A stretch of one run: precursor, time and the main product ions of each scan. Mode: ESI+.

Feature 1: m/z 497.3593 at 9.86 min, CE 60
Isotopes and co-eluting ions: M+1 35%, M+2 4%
497.3601 (100), 189.2225 (1), 124.3383 (1), 91.4501 (1), 55.2624 (3), 55.2595 (2), 50.0804 (1)

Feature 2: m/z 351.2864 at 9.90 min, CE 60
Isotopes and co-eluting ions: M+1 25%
351.2869 (100), 177.9344 (5), 168.8844 (5), 140.9572 (5), 91.0132 (4)

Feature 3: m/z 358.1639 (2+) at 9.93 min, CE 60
358.1639 (43), 277.1376 (72), 228.0570 (51), 156.0360 (64), 149.0121 (84), 147.0306 (49), 131.0014 (73), 98.9752 (94), 67.0541 (39), 56.9649 (100)

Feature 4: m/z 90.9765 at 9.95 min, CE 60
65.0386 (52), 62.9818 (34), 59.0491 (100), 58.9605 (13)

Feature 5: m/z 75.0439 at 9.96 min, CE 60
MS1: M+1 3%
75.0997 (18), 75.0440 (100)

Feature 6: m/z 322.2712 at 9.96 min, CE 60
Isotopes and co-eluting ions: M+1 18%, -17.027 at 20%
322.2715 (100), 268.0479 (6), 128.0927 (5), 127.0394 (5), 74.0614 (4)

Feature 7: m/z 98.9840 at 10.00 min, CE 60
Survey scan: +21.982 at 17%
98.9841 (100), 80.9736 (2), 62.9630 (1)

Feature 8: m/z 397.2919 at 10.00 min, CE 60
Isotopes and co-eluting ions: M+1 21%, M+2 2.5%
397.2924 (100), 211.2533 (2), 119.0853 (2), 91.0544 (4), 78.9293 (1), 56.9650 (1), 55.9494 (1), 52.9540 (1)

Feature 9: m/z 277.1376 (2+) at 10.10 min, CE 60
156.0360 (99), 149.0121 (94), 147.0307 (59), 131.0015 (66), 98.9753 (43), 97.0284 (28), 81.0698 (25), 79.0541 (31), 67.0542 (40), 56.9649 (100)

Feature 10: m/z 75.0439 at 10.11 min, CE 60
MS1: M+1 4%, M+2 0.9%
75.0997 (18), 75.0440 (100)

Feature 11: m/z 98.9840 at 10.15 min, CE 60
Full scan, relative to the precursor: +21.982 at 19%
98.9841 (100), 80.9735 (2), 62.9630 (1)

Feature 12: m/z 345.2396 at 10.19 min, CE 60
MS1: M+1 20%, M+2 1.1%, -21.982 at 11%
345.2392 (100), 221.2230 (12), 140.1042 (11), 66.0025 (8)

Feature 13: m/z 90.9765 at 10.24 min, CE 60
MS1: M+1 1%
90.9762 (18), 65.0386 (37), 62.9817 (32), 59.0492 (100), 58.9607 (12)

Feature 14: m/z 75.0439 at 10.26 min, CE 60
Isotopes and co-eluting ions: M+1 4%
75.0997 (18), 75.0440 (100)

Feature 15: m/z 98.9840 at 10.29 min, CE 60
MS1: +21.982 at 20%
98.9841 (100), 80.9734 (2), 62.9631 (1)

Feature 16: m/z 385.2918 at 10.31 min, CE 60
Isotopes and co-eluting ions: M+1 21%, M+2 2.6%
385.2923 (100), 366.4451 (1), 164.9719 (1), 96.3224 (2)

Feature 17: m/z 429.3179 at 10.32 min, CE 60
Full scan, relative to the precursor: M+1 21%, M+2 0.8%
429.3185 (100), 107.3286 (2)

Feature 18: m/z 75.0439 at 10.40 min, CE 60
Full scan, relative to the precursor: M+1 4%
75.0997 (17), 75.0440 (100)

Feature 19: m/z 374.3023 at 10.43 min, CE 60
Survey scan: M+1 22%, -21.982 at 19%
374.3030 (100), 369.0025 (2), 266.0869 (2), 176.0428 (2), 110.9361 (2), 91.0539 (2), 90.9765 (4), 84.9597 (2), 66.9704 (2), 60.0809 (1)

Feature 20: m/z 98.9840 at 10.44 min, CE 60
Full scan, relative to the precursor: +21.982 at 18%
98.9841 (100), 80.9734 (2), 62.9630 (1)

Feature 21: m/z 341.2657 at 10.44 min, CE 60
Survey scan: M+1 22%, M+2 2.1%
341.2661 (100), 151.9095 (1), 90.9766 (1), 69.0701 (1)

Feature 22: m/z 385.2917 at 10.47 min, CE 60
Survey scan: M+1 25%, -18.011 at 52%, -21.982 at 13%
385.2920 (100), 374.6585 (4), 198.9059 (4), 97.0248 (3)

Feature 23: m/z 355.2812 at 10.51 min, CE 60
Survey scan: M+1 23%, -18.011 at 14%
355.2817 (100), 88.8200 (2)

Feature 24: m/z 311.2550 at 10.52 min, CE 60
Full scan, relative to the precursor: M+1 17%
311.2556 (100), 258.8400 (3), 158.9274 (3), 93.0696 (3), 84.9597 (6), 81.0695 (4), 79.0540 (3), 67.0541 (5), 56.9649 (4), 55.0544 (4)

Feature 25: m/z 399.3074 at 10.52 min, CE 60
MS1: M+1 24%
399.3080 (100), 217.1044 (1), 99.8261 (2)

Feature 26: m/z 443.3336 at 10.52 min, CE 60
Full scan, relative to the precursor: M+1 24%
443.3342 (100), 110.8325 (2)

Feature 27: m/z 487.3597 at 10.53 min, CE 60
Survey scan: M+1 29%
487.3603 (100), 347.8371 (1), 277.7884 (1), 121.8391 (2)

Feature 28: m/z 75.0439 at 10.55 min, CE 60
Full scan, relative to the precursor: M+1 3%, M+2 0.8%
75.0997 (14), 75.0440 (100)

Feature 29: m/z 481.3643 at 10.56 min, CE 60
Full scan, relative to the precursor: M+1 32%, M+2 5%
481.3650 (100), 133.0858 (1), 89.0596 (2)

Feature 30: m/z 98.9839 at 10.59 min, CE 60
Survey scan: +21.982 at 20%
98.9841 (100), 80.9735 (2)

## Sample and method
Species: Quercus ilex
MS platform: Thermo Q Exactive Orbitrap
Study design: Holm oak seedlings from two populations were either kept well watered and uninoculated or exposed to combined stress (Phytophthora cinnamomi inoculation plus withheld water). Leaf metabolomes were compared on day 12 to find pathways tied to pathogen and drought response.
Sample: material: leaf; treatment: combined stress (P. cinnamomi inoculation plus drought); method: positive mode; time: day 12; chromatography: Reversed phase; ACQUITY UPLC BEH C18 (100 x 2.1mm,1.7um)
Title: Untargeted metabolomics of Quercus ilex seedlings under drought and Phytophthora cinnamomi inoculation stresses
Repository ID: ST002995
